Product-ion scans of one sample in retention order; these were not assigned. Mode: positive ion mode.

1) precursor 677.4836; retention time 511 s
m/e = 677.4808 184.0726 185.0775
I = 100 71 5

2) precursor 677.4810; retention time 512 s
m/e = 184.0733 677.4805 185.0769
I = 100 32 5

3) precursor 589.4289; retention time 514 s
m/e = 589.4294 587.5493
I = 100 42

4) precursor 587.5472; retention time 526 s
m/e = 587.5511 558.0215
I = 100 13

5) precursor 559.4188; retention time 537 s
m/e = 559.4158 301.0555 357.0735 225.0594 300.0616
I = 100 10 8 8 7

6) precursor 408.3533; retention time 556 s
m/e = 184.0719 264.2685 265.2698 125.0010 185.0743
I = 100 79 12 8 6

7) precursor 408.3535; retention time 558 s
m/e = 184.0733 264.2682 265.2741 124.9993 368.3914 86.0960
I = 100 52 13 12 5 5

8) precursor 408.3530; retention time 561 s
m/e = 184.0733 264.2677 265.2720 125.0022 368.3859 86.1012 185.0777
I = 100 61 17 13 6 5 4

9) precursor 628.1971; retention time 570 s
m/e = 355.0693 223.0636 299.0608 356.0705 285.0108 359.0275 357.0664 281.0509 225.0424 300.0623 429.0920 301.0582 371.1027 224.0629
I = 100 69 53 47 36 36 22 19 17 16 16 15 13 13

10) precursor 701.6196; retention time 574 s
m/e = 384.3263 184.0730 401.3531 665.5983 385.3296 666.6011 402.3564 355.2998 386.3337 185.0763 667.6050
I = 100 97 51 34 30 18 15 9 5 5 4

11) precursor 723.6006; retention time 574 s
m/e = 723.6020 542.4940 666.4891
I = 100 1 1

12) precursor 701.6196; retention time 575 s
m/e = 384.3262 184.0732 401.3525 385.3296 665.5984 666.6017 402.3564 355.3000
I = 100 50 42 28 24 13 13 10

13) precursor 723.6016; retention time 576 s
m/e = 723.6014 542.4901 666.4866 667.4985
I = 100 1 1 1

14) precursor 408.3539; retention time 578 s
m/e = 184.0730 264.2691 125.0006 265.2741 368.3888 185.0767 86.0966
I = 100 64 14 10 5 5 5

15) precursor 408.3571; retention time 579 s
m/e = 184.0731 264.2697 124.9998 265.2751 185.0735 278.2823
I = 100 61 17 8 8 6

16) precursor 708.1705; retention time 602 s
m/e = 708.1689 184.0717 185.0766 357.0654 365.1035 361.0302 358.0708
I = 100 89 22 21 16 11 8

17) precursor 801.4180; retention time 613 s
m/e = 184.0731 633.5068 634.5100 659.5196 195.0881 185.0757 495.4401 124.9994 635.5121
I = 100 81 34 8 8 5 5 4 4

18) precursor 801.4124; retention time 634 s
m/e = 633.5071 634.5098 184.0729 195.0873 635.5167 523.4725 377.2680 355.2894 659.5228
I = 100 43 16 9 8 5 5 4 4

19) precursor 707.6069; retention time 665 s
m/e = 707.6059 705.5851 409.3354 705.5223
I = 100 3 2 1

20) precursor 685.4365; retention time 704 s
m/e = 685.4374
I = 100

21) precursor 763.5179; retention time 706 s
m/e = 101.0714 761.6301 760.6232 102.0741
I = 100 17 15 9

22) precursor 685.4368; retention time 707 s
m/e = 685.4362
I = 100

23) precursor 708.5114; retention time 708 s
m/e = 551.3307 607.3923 663.4536 495.2674 552.3331 664.4585 608.3943 496.2693 609.4001 439.2048 665.4686 497.2731
I = 100 78 77 65 34 34 33 14 10 8 4 4

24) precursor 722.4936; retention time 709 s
m/e = 685.4373 686.4396 551.3297 607.3928 495.2672 663.4547 608.3943 552.3330 496.2698 664.4575 439.2023
I = 100 27 25 22 20 16 9 8 7 6 4

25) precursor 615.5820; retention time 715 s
m/e = 615.5792 615.3997 615.4745 615.3367
I = 100 5 4 3

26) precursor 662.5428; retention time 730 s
m/e = 662.5421 495.2670 311.2950 383.3148 467.4115 551.3280 411.3484 517.4265 433.3227 439.2082 439.3793 523.4789
I = 100 33 24 20 15 15 13 12 11 10 10 9

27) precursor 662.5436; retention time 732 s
m/e = 662.5430 383.3148 411.3471 495.2674 405.2988 495.4395 433.3309 311.2949 412.3466 551.3298 384.3152 523.4712 461.3575
I = 100 27 24 23 17 14 13 12 11 11 10 9 8

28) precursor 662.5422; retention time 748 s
m/e = 662.5414 383.3171 405.2956 551.5038 552.5089 384.3219 573.4870 411.3521 355.2829 495.2680 406.2991 607.3854 311.2954 551.3236
I = 100 36 27 22 16 10 10 9 9 7 7 5 5 5

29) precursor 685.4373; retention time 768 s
m/e = 685.4395 685.6238
I = 100 4

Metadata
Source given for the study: food metagenome
Instrument: maXis
Sample: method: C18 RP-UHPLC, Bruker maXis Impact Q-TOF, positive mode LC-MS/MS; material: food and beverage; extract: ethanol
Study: Global Foodomics dataset 3500
